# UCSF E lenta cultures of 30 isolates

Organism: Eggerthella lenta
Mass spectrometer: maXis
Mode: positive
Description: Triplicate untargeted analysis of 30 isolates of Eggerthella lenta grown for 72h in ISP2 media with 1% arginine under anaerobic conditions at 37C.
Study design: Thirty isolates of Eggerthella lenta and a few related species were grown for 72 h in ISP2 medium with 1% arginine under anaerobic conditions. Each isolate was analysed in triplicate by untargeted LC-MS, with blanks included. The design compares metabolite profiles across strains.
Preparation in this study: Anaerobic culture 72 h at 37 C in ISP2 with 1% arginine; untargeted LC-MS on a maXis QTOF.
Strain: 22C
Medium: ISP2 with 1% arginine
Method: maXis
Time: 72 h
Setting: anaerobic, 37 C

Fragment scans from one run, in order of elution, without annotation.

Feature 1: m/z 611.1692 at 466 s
mz 149.0466 abund 37
mz 207.0318 abund 37
mz 223.0652 abund 24
mz 224.0623 abund 15
mz 225.0455 abund 17
mz 265.1268 abund 15
mz 266.9996 abund 34
mz 268.9776 abund 15
mz 281.0543 abund 16
mz 285.0114 abund 26
mz 299.0583 abund 19
mz 355.0719 abund 100
mz 356.0790 abund 17
mz 357.0695 abund 20
mz 371.1063 abund 38
mz 372.1087 abund 35
mz 373.0968 abund 15
mz 609.3613 abund 54

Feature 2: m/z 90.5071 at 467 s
mz 78.9989 abund 75
mz 79.9967 abund 33
mz 83.9973 abund 27
mz 88.0042 abund 100

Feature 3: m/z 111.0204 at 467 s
mz 78.9991 abund 46
mz 79.9967 abund 15
mz 83.9956 abund 9
mz 84.9962 abund 4
mz 87.0038 abund 7
mz 88.0043 abund 100
mz 89.0017 abund 33
mz 91.0091 abund 4
mz 91.9892 abund 4
mz 93.0007 abund 5
mz 97.0092 abund 89
mz 98.0033 abund 25
mz 98.9635 abund 4
mz 98.9962 abund 9
mz 100.0126 abund 22
mz 101.0106 abund 7
mz 106.0145 abund 13
mz 109.0192 abund 8

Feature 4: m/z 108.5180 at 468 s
mz 77.9989 abund 100
mz 87.0048 abund 51
mz 88.0008 abund 32
mz 98.0133 abund 53

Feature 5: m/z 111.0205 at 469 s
mz 77.9999 abund 4
mz 78.9994 abund 52
mz 79.9965 abund 12
mz 83.9977 abund 17
mz 84.9957 abund 3
mz 87.0032 abund 8
mz 88.0041 abund 100
mz 89.0016 abund 11
mz 91.0078 abund 4
mz 93.0019 abund 11
mz 96.0121 abund 3
mz 97.0099 abund 73
mz 98.0034 abund 24
mz 98.9982 abund 4
mz 100.0134 abund 13
mz 101.0132 abund 6
mz 106.0153 abund 19
mz 109.0187 abund 5

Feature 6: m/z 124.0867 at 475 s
mz 83.0596 abund 3
mz 83.9376 abund 1
mz 84.9465 abund 3
mz 98.9575 abund 3
mz 102.9510 abund 3
mz 109.9438 abund 1
mz 115.9630 abund 12
mz 116.9717 abund 17
mz 119.9585 abund 2
mz 124.0856 abund 100

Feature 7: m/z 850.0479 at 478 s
mz 123.0419 abund 13
mz 165.9444 abund 7
mz 175.9896 abund 7
mz 212.9151 abund 6
mz 227.9301 abund 12
mz 228.9100 abund 6
mz 246.9210 abund 5
mz 251.1272 abund 5
mz 299.9241 abund 6
mz 329.1674 abund 6
mz 345.2916 abund 5
mz 367.1602 abund 5
mz 419.1945 abund 6
mz 563.9539 abund 6
mz 675.9795 abund 5
mz 808.0054 abund 100
mz 809.0062 abund 13
mz 850.0513 abund 16

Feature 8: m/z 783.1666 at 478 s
mz 115.0770 abund 14
mz 123.0420 abund 44
mz 193.0760 abund 14
mz 209.0775 abund 21
mz 220.1490 abund 15
mz 253.1053 abund 13
mz 255.1214 abund 21
mz 269.1343 abund 17
mz 309.1284 abund 17
mz 441.2112 abund 14
mz 459.2241 abund 17
mz 533.3757 abund 15
mz 779.4302 abund 15
mz 779.5447 abund 25
mz 779.5762 abund 18
mz 781.1387 abund 16
mz 781.4041 abund 20
mz 783.1682 abund 100

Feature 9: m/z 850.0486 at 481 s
mz 123.0401 abund 4
mz 137.0583 abund 5
mz 181.0825 abund 6
mz 193.0925 abund 4
mz 197.0820 abund 5
mz 234.9660 abund 4
mz 243.9402 abund 4
mz 244.9258 abund 4
mz 246.9263 abund 4
mz 247.9355 abund 6
mz 267.1167 abund 4
mz 323.1491 abund 6
mz 447.1751 abund 5
mz 515.2552 abund 4
mz 675.9747 abund 9
mz 808.0004 abund 100
mz 809.0148 abund 17
mz 850.0453 abund 13

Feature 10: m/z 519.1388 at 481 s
mz 123.0382 abund 10
mz 147.0676 abund 33
mz 149.0443 abund 40
mz 167.0572 abund 26
mz 207.0293 abund 8
mz 223.0646 abund 13
mz 225.0419 abund 10
mz 239.1001 abund 12
mz 248.9911 abund 12
mz 265.0201 abund 14
mz 281.0487 abund 48
mz 282.0510 abund 14
mz 299.0625 abund 100
mz 300.0609 abund 27
mz 344.9757 abund 11
mz 359.0290 abund 26
mz 360.0273 abund 10
mz 415.0399 abund 38

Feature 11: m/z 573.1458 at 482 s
mz 123.0427 abund 11
mz 123.0776 abund 5
mz 133.0795 abund 4
mz 174.9869 abund 4
mz 179.0694 abund 5
mz 192.1204 abund 4
mz 197.0778 abund 7
mz 223.0595 abund 5
mz 237.0843 abund 11
mz 238.0786 abund 8
mz 244.0666 abund 4
mz 299.0658 abund 7
mz 300.0536 abund 4
mz 329.1533 abund 9
mz 499.4349 abund 6
mz 570.2852 abund 4
mz 571.4652 abund 5
mz 573.1479 abund 100

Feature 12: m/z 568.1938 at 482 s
mz 147.0650 abund 37
mz 191.0015 abund 59
mz 195.0998 abund 17
mz 207.0329 abund 31
mz 207.0679 abund 31
mz 223.0603 abund 31
mz 237.0811 abund 100
mz 238.0863 abund 18
mz 267.0001 abund 30
mz 281.0495 abund 62
mz 285.0124 abund 23
mz 297.0797 abund 21
mz 299.0631 abund 71
mz 300.0638 abund 33
mz 355.0723 abund 56
mz 356.0766 abund 20
mz 371.0991 abund 41
mz 565.3379 abund 63

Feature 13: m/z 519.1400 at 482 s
mz 147.0666 abund 36
mz 149.0443 abund 53
mz 167.0559 abund 40
mz 191.0028 abund 13
mz 221.0851 abund 14
mz 225.0446 abund 15
mz 265.0160 abund 22
mz 267.0027 abund 17
mz 281.0509 abund 62
mz 282.0546 abund 20
mz 299.0624 abund 100
mz 300.0654 abund 27
mz 344.9721 abund 12
mz 359.0273 abund 26
mz 415.0379 abund 36
mz 416.0340 abund 31
mz 517.3747 abund 14
mz 517.4238 abund 16

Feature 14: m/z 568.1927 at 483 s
mz 95.0884 abund 28
mz 99.0430 abund 28
mz 137.0596 abund 29
mz 193.0879 abund 29
mz 197.0767 abund 52
mz 225.0404 abund 40
mz 237.0800 abund 92
mz 237.1131 abund 32
mz 265.0189 abund 40
mz 267.0013 abund 45
mz 281.0544 abund 34
mz 299.3081 abund 33
mz 355.0719 abund 65
mz 371.1077 abund 52
mz 565.2438 abund 30
mz 565.3356 abund 100
mz 566.3351 abund 28
mz 566.6276 abund 29

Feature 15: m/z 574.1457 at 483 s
mz 121.0614 abund 100
mz 123.0449 abund 45
mz 127.0768 abund 45
mz 140.0787 abund 45
mz 177.0902 abund 51
mz 183.0620 abund 69
mz 235.1348 abund 44
mz 237.1032 abund 90
mz 288.0087 abund 51
mz 314.1656 abund 51
mz 319.1481 abund 49
mz 367.1878 abund 59
mz 413.1019 abund 52
mz 443.2272 abund 60
mz 473.3179 abund 43
mz 501.4427 abund 51
mz 571.2637 abund 80
mz 571.3041 abund 73

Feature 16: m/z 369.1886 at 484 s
mz 91.0576 abund 47
mz 123.1196 abund 32
mz 125.0213 abund 31
mz 137.0989 abund 40
mz 138.0656 abund 30
mz 163.0747 abund 34
mz 177.0916 abund 31
mz 181.0880 abund 70
mz 183.0700 abund 45
mz 183.1071 abund 28
mz 184.0660 abund 26
mz 237.1069 abund 41
mz 249.1144 abund 33
mz 309.1629 abund 41
mz 337.2219 abund 31
mz 355.0607 abund 90
mz 367.1673 abund 100
mz 367.2065 abund 39

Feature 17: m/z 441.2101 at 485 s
mz 95.0525 abund 25
mz 123.0408 abund 54
mz 137.0574 abund 91
mz 147.0835 abund 28
mz 177.0932 abund 39
mz 181.0857 abund 59
mz 195.1025 abund 26
mz 239.0919 abund 25
mz 251.1260 abund 30
mz 253.1069 abund 29
mz 255.1180 abund 35
mz 267.1193 abund 73
mz 278.1441 abund 25
mz 293.1304 abund 27
mz 311.1547 abund 29
mz 339.1469 abund 30
mz 439.2283 abund 100
mz 441.2138 abund 80

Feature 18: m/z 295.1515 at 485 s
mz 109.0712 abund 22
mz 123.0412 abund 20
mz 123.0804 abund 28
mz 141.0938 abund 19
mz 142.9767 abund 22
mz 163.0765 abund 31
mz 179.0688 abund 56
mz 181.0880 abund 28
mz 195.0949 abund 23
mz 198.0460 abund 20
mz 205.1626 abund 22
mz 210.0154 abund 36
mz 211.9406 abund 21
mz 239.1701 abund 37
mz 248.9875 abund 21
mz 293.1325 abund 34
mz 293.1779 abund 56
mz 295.1508 abund 100

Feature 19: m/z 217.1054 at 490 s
mz 80.9461 abund 9
mz 93.9020 abund 6
mz 126.9640 abund 10
mz 127.0790 abund 11
mz 133.9306 abund 11
mz 173.0120 abund 4
mz 176.9507 abund 8
mz 217.1057 abund 100

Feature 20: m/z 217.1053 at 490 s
mz 94.9030 abund 7
mz 115.9587 abund 6
mz 133.9268 abund 15
mz 135.9274 abund 14
mz 155.0167 abund 8
mz 159.1162 abund 7
mz 168.9791 abund 6
mz 171.1043 abund 7
mz 176.9871 abund 5
mz 191.9773 abund 8
mz 217.1063 abund 100

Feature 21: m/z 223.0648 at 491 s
mz 102.9468 abund 31
mz 113.9442 abund 35
mz 114.9551 abund 34
mz 119.0860 abund 42
mz 126.9723 abund 35
mz 127.1118 abund 35
mz 137.9633 abund 53
mz 143.9635 abund 32
mz 153.9608 abund 100
mz 156.9835 abund 55
mz 168.9973 abund 31
mz 182.9609 abund 62
mz 183.9629 abund 31
mz 191.0027 abund 75
mz 200.9723 abund 58
mz 207.0332 abund 75
mz 209.0121 abund 66
mz 223.0614 abund 79

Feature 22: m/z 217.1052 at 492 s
mz 86.0982 abund 5
mz 108.0325 abund 5
mz 116.9827 abund 6
mz 133.9321 abund 12
mz 134.9770 abund 8
mz 135.9291 abund 5
mz 137.9261 abund 6
mz 151.9422 abund 4
mz 158.9961 abund 6
mz 161.0299 abund 5
mz 161.0952 abund 3
mz 164.1664 abund 5
mz 174.9581 abund 5
mz 180.9972 abund 5
mz 187.9959 abund 7
mz 189.0285 abund 4
mz 217.1051 abund 100

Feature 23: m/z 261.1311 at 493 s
mz 115.0835 abund 7
mz 123.0446 abund 8
mz 124.0853 abund 7
mz 131.9590 abund 6
mz 135.0659 abund 9
mz 160.9557 abund 7
mz 162.0910 abund 11
mz 170.0986 abund 10
mz 182.0343 abund 8
mz 187.1117 abund 9
mz 188.0828 abund 12
mz 192.9713 abund 8
mz 203.0989 abund 14
mz 207.1202 abund 7
mz 215.0270 abund 9
mz 221.0536 abund 6
mz 245.1984 abund 8
mz 261.1313 abund 100

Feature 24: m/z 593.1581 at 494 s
mz 147.0641 abund 62
mz 149.0459 abund 88
mz 167.0560 abund 31
mz 221.0838 abund 54
mz 239.0938 abund 83
mz 266.9996 abund 25
mz 281.0509 abund 38
mz 299.0647 abund 69
mz 310.3105 abund 31
mz 355.0687 abund 61
mz 356.0738 abund 25
mz 384.9553 abund 28
mz 400.9843 abund 100
mz 402.9823 abund 27
mz 415.0365 abund 58
mz 416.0410 abund 28
mz 418.9980 abund 37
mz 591.3004 abund 27

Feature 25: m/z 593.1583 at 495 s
mz 147.0659 abund 81
mz 149.0465 abund 62
mz 150.0436 abund 20
mz 167.0561 abund 25
mz 221.0854 abund 58
mz 239.0963 abund 100
mz 281.0496 abund 52
mz 299.0609 abund 50
mz 326.9698 abund 37
mz 355.0705 abund 66
mz 357.0684 abund 18
mz 400.9875 abund 73
mz 415.0365 abund 41
mz 416.0406 abund 21
mz 418.9973 abund 51
mz 419.9966 abund 21
mz 420.9943 abund 17
mz 489.0558 abund 32

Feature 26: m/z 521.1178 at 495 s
mz 91.0576 abund 26
mz 123.0428 abund 58
mz 147.0672 abund 50
mz 148.0665 abund 34
mz 149.0440 abund 100
mz 167.0537 abund 52
mz 196.1044 abund 27
mz 270.3183 abund 31
mz 281.0470 abund 44
mz 299.0597 abund 46
mz 326.9666 abund 59
mz 344.9784 abund 34
mz 345.9737 abund 36
mz 400.9921 abund 42
mz 415.0417 abund 54
mz 416.0361 abund 35
mz 417.0443 abund 28
mz 519.4033 abund 30

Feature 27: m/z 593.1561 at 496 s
mz 147.0653 abund 100
mz 149.0450 abund 94
mz 207.0325 abund 27
mz 221.0843 abund 76
mz 239.0962 abund 61
mz 281.0517 abund 29
mz 299.0607 abund 27
mz 300.0654 abund 21
mz 310.3087 abund 20
mz 326.9657 abund 36
mz 355.0702 abund 47
mz 357.0668 abund 21
mz 384.9507 abund 23
mz 400.9855 abund 42
mz 415.0337 abund 43
mz 418.9987 abund 52
mz 419.9962 abund 33
mz 489.0591 abund 31

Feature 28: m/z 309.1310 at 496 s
mz 80.0229 abund 22
mz 123.0466 abund 13
mz 124.0431 abund 11
mz 125.0955 abund 13
mz 137.0567 abund 19
mz 168.9754 abund 12
mz 179.0698 abund 29
mz 191.0750 abund 18
mz 199.9863 abund 11
mz 200.8584 abund 13
mz 220.1525 abund 16
mz 233.0762 abund 11
mz 237.1145 abund 20
mz 249.1077 abund 12
mz 307.1141 abund 23
mz 307.1507 abund 32
mz 307.2210 abund 26
mz 309.1325 abund 100

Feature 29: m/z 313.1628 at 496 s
mz 109.1098 abund 17
mz 113.1032 abund 22
mz 121.0623 abund 24
mz 123.0419 abund 46
mz 129.1077 abund 17
mz 137.0560 abund 71
mz 138.0634 abund 20
mz 181.0813 abund 100
mz 182.0881 abund 23
mz 225.0288 abund 19
mz 229.0359 abund 19
mz 237.1127 abund 46
mz 251.1516 abund 20
mz 265.1887 abund 19
mz 299.0620 abund 38
mz 308.9067 abund 21
mz 311.0616 abund 18
mz 311.1494 abund 48

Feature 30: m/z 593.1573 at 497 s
mz 123.0420 abund 39
mz 147.0663 abund 60
mz 149.0455 abund 100
mz 221.0878 abund 60
mz 222.0862 abund 30
mz 239.0963 abund 84
mz 281.0499 abund 28
mz 285.0181 abund 26
mz 299.0608 abund 46
mz 300.0657 abund 26
mz 310.3098 abund 54
mz 326.9654 abund 35
mz 355.0722 abund 56
mz 400.9832 abund 49
mz 415.0362 abund 38
mz 418.9965 abund 61
mz 489.0538 abund 25
mz 490.0534 abund 40

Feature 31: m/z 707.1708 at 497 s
mz 101.0634 abund 5
mz 177.0908 abund 5
mz 181.0863 abund 8
mz 197.0824 abund 12
mz 207.0347 abund 13
mz 225.0365 abund 7
mz 226.0438 abund 5
mz 255.1218 abund 9
mz 267.0060 abund 6
mz 268.9962 abund 7
mz 283.0471 abund 5
mz 283.1537 abund 6
mz 299.0693 abund 6
mz 343.0134 abund 5
mz 372.1020 abund 8
mz 431.0855 abund 5
mz 704.3649 abund 6
mz 707.1757 abund 100

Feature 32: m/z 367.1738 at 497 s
mz 94.0354 abund 28
mz 123.0796 abund 67
mz 137.0577 abund 40
mz 165.0512 abund 33
mz 165.1030 abund 43
mz 177.0883 abund 35
mz 181.0852 abund 39
mz 195.1173 abund 40
mz 197.0804 abund 55
mz 199.0415 abund 32
mz 237.1091 abund 93
mz 251.1281 abund 62
mz 285.0073 abund 28
mz 291.1819 abund 28
mz 307.1917 abund 33
mz 365.1703 abund 100
mz 365.2348 abund 37
mz 367.1758 abund 93

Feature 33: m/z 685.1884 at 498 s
mz 147.0658 abund 27
mz 149.0445 abund 58
mz 207.0323 abund 51
mz 223.0647 abund 80
mz 225.0436 abund 67
mz 266.9990 abund 53
mz 281.0516 abund 46
mz 285.0085 abund 36
mz 297.0817 abund 27
mz 299.0623 abund 39
mz 341.0172 abund 31
mz 355.0714 abund 92
mz 356.0710 abund 32
mz 359.0299 abund 41
mz 371.1025 abund 100
mz 372.1035 abund 30
mz 429.0892 abund 97
mz 430.0914 abund 30

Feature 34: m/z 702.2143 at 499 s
mz 149.0451 abund 24
mz 207.0330 abund 58
mz 223.0645 abund 47
mz 225.0425 abund 53
mz 248.9883 abund 20
mz 267.0006 abund 66
mz 281.0520 abund 52
mz 285.0117 abund 43
mz 297.0848 abund 21
mz 299.0621 abund 41
mz 355.0727 abund 85
mz 356.0732 abund 40
mz 359.0276 abund 28
mz 371.1019 abund 100
mz 372.1041 abund 47
mz 429.0892 abund 55
mz 430.0905 abund 36
mz 445.1177 abund 34

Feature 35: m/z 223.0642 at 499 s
mz 83.0485 abund 10
mz 91.0559 abund 9
mz 102.9464 abund 18
mz 119.0016 abund 13
mz 125.9652 abund 13
mz 137.9648 abund 28
mz 153.9606 abund 11
mz 155.9738 abund 10
mz 159.9398 abund 9
mz 160.9541 abund 27
mz 182.9651 abund 15
mz 191.0022 abund 76
mz 200.9722 abund 32
mz 207.0326 abund 65
mz 209.0131 abund 53
mz 210.0114 abund 10
mz 211.0139 abund 12
mz 223.0629 abund 100

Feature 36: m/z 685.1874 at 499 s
mz 147.0662 abund 30
mz 190.9995 abund 22
mz 207.0335 abund 65
mz 223.0642 abund 66
mz 225.0459 abund 39
mz 248.9889 abund 29
mz 266.9995 abund 49
mz 281.0524 abund 41
mz 285.0107 abund 52
mz 299.0649 abund 48
mz 341.0247 abund 28
mz 355.0700 abund 78
mz 359.0290 abund 39
mz 371.1014 abund 83
mz 372.1045 abund 20
mz 429.0906 abund 100
mz 445.1209 abund 43
mz 446.1199 abund 27

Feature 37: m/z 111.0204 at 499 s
mz 78.9988 abund 56
mz 79.9967 abund 10
mz 83.9974 abund 23
mz 84.9945 abund 10
mz 88.0041 abund 99
mz 89.0023 abund 21
mz 91.0073 abund 4
mz 93.0026 abund 4
mz 96.0112 abund 4
mz 97.0099 abund 100
mz 98.0034 abund 42
mz 98.9966 abund 6
mz 100.0132 abund 19
mz 101.0103 abund 8
mz 101.9481 abund 4
mz 106.0143 abund 20
mz 109.0186 abund 4
mz 111.0235 abund 4

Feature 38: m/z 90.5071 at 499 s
mz 79.0006 abund 25
mz 83.9353 abund 7
mz 83.9984 abund 12
mz 88.0048 abund 100

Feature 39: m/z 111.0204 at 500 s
mz 78.9993 abund 37
mz 79.9957 abund 11
mz 83.9971 abund 14
mz 84.9945 abund 3
mz 88.0046 abund 100
mz 89.0030 abund 26
mz 93.0017 abund 12
mz 97.0096 abund 68
mz 98.0020 abund 28
mz 98.9994 abund 6
mz 99.0157 abund 7
mz 100.0114 abund 17
mz 102.9549 abund 3
mz 106.0170 abund 11
mz 107.0123 abund 3
mz 109.0190 abund 6
mz 111.0184 abund 2

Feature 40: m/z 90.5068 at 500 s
mz 78.9980 abund 3
mz 79.9976 abund 24
mz 83.9952 abund 11
mz 87.0034 abund 9
mz 88.0038 abund 100
mz 89.0022 abund 14

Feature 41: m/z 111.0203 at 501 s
mz 77.9987 abund 3
mz 78.9992 abund 65
mz 79.9976 abund 8
mz 83.9969 abund 18
mz 84.9935 abund 4
mz 88.0041 abund 100
mz 89.0015 abund 20
mz 91.0080 abund 4
mz 93.0028 abund 7
mz 93.9996 abund 3
mz 97.0096 abund 60
mz 98.0013 abund 22
mz 98.9969 abund 5
mz 100.0119 abund 13
mz 101.0115 abund 4
mz 106.0135 abund 12
mz 107.0125 abund 11
mz 109.0174 abund 3

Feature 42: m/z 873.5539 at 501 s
mz 123.0454 abund 4
mz 137.0589 abund 3
mz 195.1007 abund 4
mz 329.1512 abund 4
mz 347.0996 abund 3
mz 395.2026 abund 3
mz 405.1402 abund 6
mz 451.2134 abund 4
mz 453.2043 abund 3
mz 510.4545 abund 4
mz 631.3322 abund 23
mz 632.3326 abund 9
mz 645.3530 abund 26
mz 646.3465 abund 6
mz 647.3538 abund 4
mz 870.3828 abund 3
mz 871.4701 abund 4
mz 873.5521 abund 100

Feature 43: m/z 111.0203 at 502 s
mz 78.0002 abund 2
mz 78.9992 abund 44
mz 79.9967 abund 9
mz 82.9964 abund 3
mz 83.9979 abund 12
mz 84.9468 abund 2
mz 88.0040 abund 100
mz 89.0022 abund 14
mz 91.0073 abund 5
mz 92.0060 abund 3
mz 93.0013 abund 9
mz 93.9998 abund 6
mz 97.0096 abund 67
mz 98.0018 abund 24
mz 100.0112 abund 17
mz 101.0102 abund 2
mz 106.0145 abund 6
mz 109.0185 abund 6

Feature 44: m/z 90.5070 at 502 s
mz 79.0004 abund 27
mz 86.9379 abund 9
mz 88.0046 abund 100
mz 89.0011 abund 22

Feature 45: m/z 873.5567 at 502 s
mz 109.1002 abund 8
mz 115.0784 abund 8
mz 123.0430 abund 16
mz 133.0644 abund 10
mz 153.0526 abund 7
mz 169.0979 abund 7
mz 181.0875 abund 14
mz 195.1020 abund 9
mz 211.0990 abund 13
mz 255.1214 abund 13
mz 345.1548 abund 10
mz 440.2085 abund 8
mz 617.8986 abund 9
mz 631.3371 abund 14
mz 645.3380 abund 17
mz 870.5449 abund 8
mz 871.4510 abund 10
mz 873.5554 abund 100

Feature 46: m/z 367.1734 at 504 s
mz 109.0620 abund 23
mz 123.0420 abund 36
mz 137.0613 abund 34
mz 164.0777 abund 34
mz 179.0648 abund 34
mz 183.0596 abund 35
mz 193.0822 abund 62
mz 195.0983 abund 35
mz 197.0790 abund 42
mz 209.1159 abund 21
mz 221.1199 abund 22
mz 295.1546 abund 30
mz 303.1924 abund 31
mz 305.1797 abund 22
mz 306.1773 abund 22
mz 365.1528 abund 64
mz 365.1951 abund 82
mz 367.1704 abund 100

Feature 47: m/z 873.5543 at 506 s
mz 123.0435 abund 9
mz 197.0777 abund 8
mz 221.1181 abund 10
mz 251.1225 abund 6
mz 267.1214 abund 5
mz 271.1155 abund 5
mz 329.1609 abund 5
mz 339.1443 abund 5
mz 405.1366 abund 7
mz 419.1848 abund 5
mz 459.2287 abund 6
mz 533.2708 abund 6
mz 584.1321 abund 5
mz 631.3273 abund 19
mz 645.3512 abund 25
mz 646.3625 abund 11
mz 871.4260 abund 7
mz 873.5544 abund 100

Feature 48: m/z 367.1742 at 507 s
mz 83.0114 abund 22
mz 93.0312 abund 20
mz 95.0891 abund 20
mz 97.0662 abund 32
mz 123.0415 abund 100
mz 124.0485 abund 20
mz 137.0598 abund 43
mz 163.0687 abund 23
mz 163.1120 abund 20
mz 181.0829 abund 32
mz 183.0610 abund 29
mz 191.0717 abund 20
mz 207.0968 abund 24
mz 235.1284 abund 32
mz 237.1108 abund 46
mz 365.1881 abund 87
mz 365.2290 abund 34
mz 367.1689 abund 57

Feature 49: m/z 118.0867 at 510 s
mz 76.9319 abund 10
mz 118.0857 abund 100

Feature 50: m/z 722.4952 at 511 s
mz 99.0819 abund 7
mz 123.0405 abund 13
mz 181.0847 abund 9
mz 251.0480 abund 11
mz 327.0783 abund 26
mz 383.1415 abund 11
mz 415.1987 abund 7
mz 439.2071 abund 13
mz 440.2060 abund 9
mz 495.2677 abund 36
mz 496.2734 abund 25
mz 607.3847 abund 18
mz 608.3959 abund 13
mz 663.4626 abund 50
mz 664.4507 abund 17
mz 665.4519 abund 10
mz 685.4358 abund 100
mz 686.4373 abund 19

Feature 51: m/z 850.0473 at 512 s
mz 114.0653 abund 8
mz 164.0763 abund 6
mz 167.9354 abund 6
mz 209.0814 abund 8
mz 227.9241 abund 17
mz 228.9138 abund 12
mz 246.9249 abund 9
mz 255.1241 abund 7
mz 293.1739 abund 7
mz 319.9310 abund 10
mz 399.1967 abund 9
mz 543.9651 abund 7
mz 563.9794 abund 8
mz 675.9781 abund 14
mz 808.0025 abund 100
mz 809.0017 abund 26
mz 809.9954 abund 8
mz 850.0519 abund 21

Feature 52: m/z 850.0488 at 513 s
mz 124.0477 abund 5
mz 137.0661 abund 6
mz 175.9891 abund 5
mz 181.0843 abund 10
mz 197.0767 abund 6
mz 207.1055 abund 5
mz 235.1395 abund 5
mz 245.9368 abund 10
mz 246.9191 abund 5
mz 296.1525 abund 5
mz 385.1748 abund 5
mz 453.2079 abund 5
mz 543.9578 abund 10
mz 675.9689 abund 6
mz 807.9982 abund 100
mz 809.0016 abund 17
mz 847.4216 abund 5
mz 848.4194 abund 6

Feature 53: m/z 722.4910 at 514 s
mz 123.0408 abund 20
mz 163.0739 abund 8
mz 209.0766 abund 10
mz 251.0485 abund 11
mz 327.0779 abund 40
mz 383.1396 abund 17
mz 384.1521 abund 9
mz 397.1824 abund 8
mz 439.2041 abund 72
mz 440.2072 abund 12
mz 495.2642 abund 86
mz 496.2718 abund 25
mz 551.3317 abund 15
mz 607.3872 abund 13
mz 663.4499 abund 78
mz 664.4543 abund 23
mz 685.4342 abund 100
mz 686.4434 abund 26

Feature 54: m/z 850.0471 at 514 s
mz 99.0794 abund 5
mz 111.1182 abund 5
mz 123.0418 abund 11
mz 123.0822 abund 7
mz 137.0577 abund 7
mz 175.9960 abund 7
mz 209.0786 abund 6
mz 216.9619 abund 6
mz 245.9317 abund 5
mz 299.2626 abund 9
mz 343.1704 abund 5
mz 507.2239 abund 5
mz 675.9772 abund 14
mz 808.0009 abund 100
mz 809.0003 abund 18
mz 810.0109 abund 5
mz 847.6057 abund 5
mz 850.0469 abund 17

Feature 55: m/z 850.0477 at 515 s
mz 123.0413 abund 11
mz 179.0702 abund 6
mz 181.0840 abund 9
mz 197.0774 abund 8
mz 235.1300 abund 5
mz 248.9187 abund 12
mz 250.9144 abund 10
mz 293.1328 abund 6
mz 328.9668 abund 7
mz 329.1589 abund 5
mz 543.9608 abund 6
mz 563.9649 abund 5
mz 655.9661 abund 7
mz 675.9716 abund 15
mz 808.0007 abund 100
mz 809.0106 abund 19
mz 847.3921 abund 10
mz 850.0466 abund 10

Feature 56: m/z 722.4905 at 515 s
mz 113.0597 abund 8
mz 123.0389 abund 12
mz 251.0464 abund 12
mz 327.0778 abund 35
mz 328.0819 abund 11
mz 329.1617 abund 13
mz 383.1371 abund 16
mz 439.1997 abund 24
mz 440.2064 abund 9
mz 495.2647 abund 63
mz 496.2773 abund 18
mz 552.3373 abund 10
mz 607.3892 abund 22
mz 663.4535 abund 72
mz 664.4595 abund 21
mz 685.4395 abund 100
mz 685.5091 abund 9
mz 686.4427 abund 25

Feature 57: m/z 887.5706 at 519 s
mz 97.1019 abund 4
mz 123.1185 abund 5
mz 137.0585 abund 4
mz 209.0796 abund 4
mz 235.1309 abund 4
mz 237.1121 abund 5
mz 269.1312 abund 4
mz 295.1677 abund 4
mz 299.2592 abund 4
mz 329.1521 abund 4
mz 357.1561 abund 4
mz 399.1964 abund 3
mz 405.1373 abund 5
mz 645.3470 abund 30
mz 646.3490 abund 5
mz 883.7288 abund 4
mz 885.4110 abund 4
mz 887.5723 abund 100

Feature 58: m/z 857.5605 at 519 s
mz 97.0649 abund 4
mz 123.0410 abund 5
mz 153.0900 abund 3
mz 195.1017 abund 4
mz 197.0785 abund 4
mz 209.0773 abund 8
mz 215.0002 abund 3
mz 235.1250 abund 4
mz 263.1660 abund 5
mz 271.1162 abund 3
mz 405.1418 abund 5
mz 423.1792 abund 3
mz 495.2595 abund 5
mz 629.3408 abund 4
mz 695.5074 abund 5
mz 853.6211 abund 3
mz 855.5757 abund 4
mz 857.5654 abund 100

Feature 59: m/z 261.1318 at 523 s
mz 95.0828 abund 5
mz 101.0618 abund 5
mz 109.0977 abund 4
mz 126.0244 abund 6
mz 128.9627 abund 7
mz 159.1167 abund 4
mz 183.1006 abund 8
mz 185.9890 abund 6
mz 188.0167 abund 6
mz 189.0646 abund 5
mz 189.0964 abund 6
mz 197.0743 abund 5
mz 202.8665 abund 6
mz 206.1285 abund 6
mz 220.8643 abund 6
mz 223.0493 abund 5
mz 233.9073 abund 5
mz 261.1294 abund 100

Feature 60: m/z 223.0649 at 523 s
mz 138.9736 abund 31
mz 141.9368 abund 34
mz 143.9616 abund 31
mz 146.0524 abund 29
mz 147.0318 abund 30
mz 167.9956 abund 28
mz 175.9744 abund 38
mz 180.9633 abund 36
mz 182.9649 abund 37
mz 190.9993 abund 70
mz 191.0221 abund 29
mz 192.0550 abund 37
mz 193.0015 abund 30
mz 200.9692 abund 28
mz 207.0338 abund 100
mz 208.0341 abund 90
mz 209.0132 abund 75
mz 223.0671 abund 67

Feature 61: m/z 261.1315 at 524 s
mz 109.1047 abund 6
mz 115.0716 abund 4
mz 117.0529 abund 3
mz 119.0874 abund 3
mz 129.0546 abund 3
mz 146.0695 abund 5
mz 167.0164 abund 5
mz 169.0007 abund 3
mz 183.1044 abund 4
mz 183.9488 abund 5
mz 185.0308 abund 3
mz 189.0916 abund 4
mz 190.0732 abund 5
mz 205.9721 abund 2
mz 209.9751 abund 4
mz 220.0816 abund 3
mz 225.1639 abund 6
mz 261.1321 abund 100

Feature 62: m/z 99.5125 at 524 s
mz 78.9980 abund 44
mz 83.9976 abund 12
mz 84.9950 abund 23
mz 88.0053 abund 100
mz 89.0032 abund 30
mz 89.9610 abund 9
mz 94.0016 abund 11
mz 97.0112 abund 46
mz 98.0078 abund 29

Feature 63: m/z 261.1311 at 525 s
mz 109.0675 abund 8
mz 136.8782 abund 7
mz 137.0859 abund 5
mz 147.0843 abund 9
mz 153.1317 abund 5
mz 158.0498 abund 8
mz 165.1239 abund 8
mz 170.9694 abund 7
mz 192.8730 abund 10
mz 204.1156 abund 9
mz 236.8945 abund 7
mz 250.9700 abund 8
mz 259.1079 abund 4
mz 261.1331 abund 100

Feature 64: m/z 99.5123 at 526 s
mz 78.9986 abund 74
mz 79.9955 abund 36
mz 83.9973 abund 7
mz 84.9952 abund 20
mz 88.0041 abund 100
mz 88.1068 abund 14
mz 89.0024 abund 28
mz 97.0094 abund 95
mz 97.0796 abund 16
mz 98.0093 abund 55

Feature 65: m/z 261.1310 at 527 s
mz 97.0588 abund 8
mz 108.0564 abund 12
mz 113.0542 abund 10
mz 123.0847 abund 6
mz 155.1065 abund 6
mz 160.9534 abund 6
mz 163.1549 abund 8
mz 165.9530 abund 5
mz 176.1289 abund 8
mz 189.9813 abund 8
mz 190.9852 abund 6
mz 197.1400 abund 7
mz 205.0667 abund 6
mz 207.0323 abund 6
mz 218.9350 abund 9
mz 227.1311 abund 8
mz 235.0654 abund 8
mz 261.1329 abund 100

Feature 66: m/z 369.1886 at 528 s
mz 95.0815 abund 25
mz 109.1031 abund 20
mz 123.0418 abund 44
mz 123.0804 abund 33
mz 137.0975 abund 22
mz 165.0901 abund 19
mz 179.0734 abund 23
mz 179.1083 abund 17
mz 179.1434 abund 30
mz 181.0836 abund 18
mz 197.0741 abund 45
mz 223.0964 abund 20
mz 237.1093 abund 24
mz 255.1166 abund 20
mz 285.0222 abund 27
mz 367.1797 abund 24
mz 367.2138 abund 36
mz 369.1921 abund 100

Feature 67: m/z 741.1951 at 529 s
mz 147.0662 abund 27
mz 149.0452 abund 33
mz 207.0332 abund 13
mz 221.0875 abund 19
mz 225.0442 abund 20
mz 239.0978 abund 25
mz 281.0528 abund 58
mz 282.0529 abund 17
mz 299.0630 abund 100
mz 300.0623 abund 29
mz 301.0616 abund 17
mz 341.0189 abund 14
mz 355.0695 abund 20
mz 359.0294 abund 25
mz 415.0377 abund 28
mz 429.0891 abund 36
mz 430.0895 abund 16
mz 503.1105 abund 27

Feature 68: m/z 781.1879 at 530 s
mz 123.0815 abund 5
mz 181.0843 abund 8
mz 207.0314 abund 10
mz 221.1111 abund 6
mz 237.1102 abund 6
mz 267.9986 abund 8
mz 285.0150 abund 8
mz 286.0079 abund 6
mz 355.0639 abund 7
mz 357.0667 abund 6
mz 371.1032 abund 10
mz 372.1080 abund 11
mz 373.0979 abund 12
mz 374.0989 abund 7
mz 385.1810 abund 7
mz 459.2314 abund 6
mz 693.9913 abund 33
mz 781.1881 abund 100

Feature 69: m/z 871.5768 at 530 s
mz 117.9723 abund 2
mz 129.0911 abund 2
mz 137.0983 abund 2
mz 163.0772 abund 3
mz 163.1566 abund 3
mz 183.0630 abund 2
mz 197.0757 abund 3
mz 255.1213 abund 5
mz 299.2563 abund 2
mz 323.1558 abund 2
mz 329.1576 abund 2
mz 347.1820 abund 2
mz 449.2359 abund 3
mz 459.2108 abund 2
mz 467.2286 abund 3
mz 685.3304 abund 2
mz 867.8059 abund 2
mz 871.5768 abund 100

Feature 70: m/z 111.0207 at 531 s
mz 78.9991 abund 61
mz 79.9963 abund 4
mz 83.0630 abund 2
mz 83.9969 abund 22
mz 84.9441 abund 3
mz 84.9948 abund 5
mz 88.0041 abund 100
mz 89.0018 abund 17
mz 93.0005 abund 7
mz 97.0091 abund 58
mz 98.0017 abund 21
mz 98.9618 abund 3
mz 98.9991 abund 5
mz 100.0131 abund 11
mz 101.0124 abund 3
mz 106.0152 abund 8
mz 107.0132 abund 8
mz 109.0189 abund 10

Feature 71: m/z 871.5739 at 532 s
mz 95.0471 abund 5
mz 123.0386 abund 6
mz 185.0394 abund 3
mz 197.0795 abund 8
mz 207.1023 abund 4
mz 235.0952 abund 3
mz 251.1212 abund 3
mz 267.1194 abund 3
mz 293.1376 abund 3
mz 295.1213 abund 3
mz 299.2570 abund 3
mz 367.1679 abund 3
mz 437.2487 abund 4
mz 449.1918 abund 3
mz 459.2184 abund 5
mz 629.3597 abund 3
mz 869.3907 abund 4
mz 871.5753 abund 100

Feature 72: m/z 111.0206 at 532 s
mz 78.9989 abund 51
mz 79.9967 abund 14
mz 83.9969 abund 18
mz 84.9444 abund 3
mz 84.9937 abund 10
mz 87.0049 abund 2
mz 88.0043 abund 100
mz 89.0024 abund 32
mz 91.0084 abund 4
mz 92.0058 abund 3
mz 93.0013 abund 6
mz 93.9980 abund 3
mz 97.0095 abund 73
mz 98.0027 abund 25
mz 98.9966 abund 4
mz 100.0131 abund 15
mz 106.0136 abund 17
mz 109.0183 abund 8

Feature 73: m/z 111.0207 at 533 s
mz 78.9989 abund 33
mz 79.9959 abund 6
mz 80.9645 abund 2
mz 83.0533 abund 3
mz 83.9971 abund 14
mz 84.9936 abund 5
mz 88.0040 abund 100
mz 89.0019 abund 19
mz 91.0079 abund 3
mz 93.0016 abund 4
mz 97.0099 abund 60
mz 98.0026 abund 32
mz 98.9979 abund 5
mz 100.0140 abund 17
mz 101.0133 abund 5
mz 106.0161 abund 18
mz 107.0143 abund 3
mz 109.0184 abund 10

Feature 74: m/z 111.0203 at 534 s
mz 78.9985 abund 48
mz 80.0578 abund 4
mz 80.9940 abund 4
mz 83.9975 abund 8
mz 84.9933 abund 4
mz 88.0040 abund 100
mz 89.0028 abund 16
mz 91.0080 abund 6
mz 92.0071 abund 3
mz 93.0044 abund 8
mz 97.0089 abund 48
mz 98.0034 abund 30
mz 98.9616 abund 6
mz 98.9962 abund 7
mz 100.0148 abund 4
mz 101.0121 abund 10
mz 106.0146 abund 19
mz 109.0197 abund 9
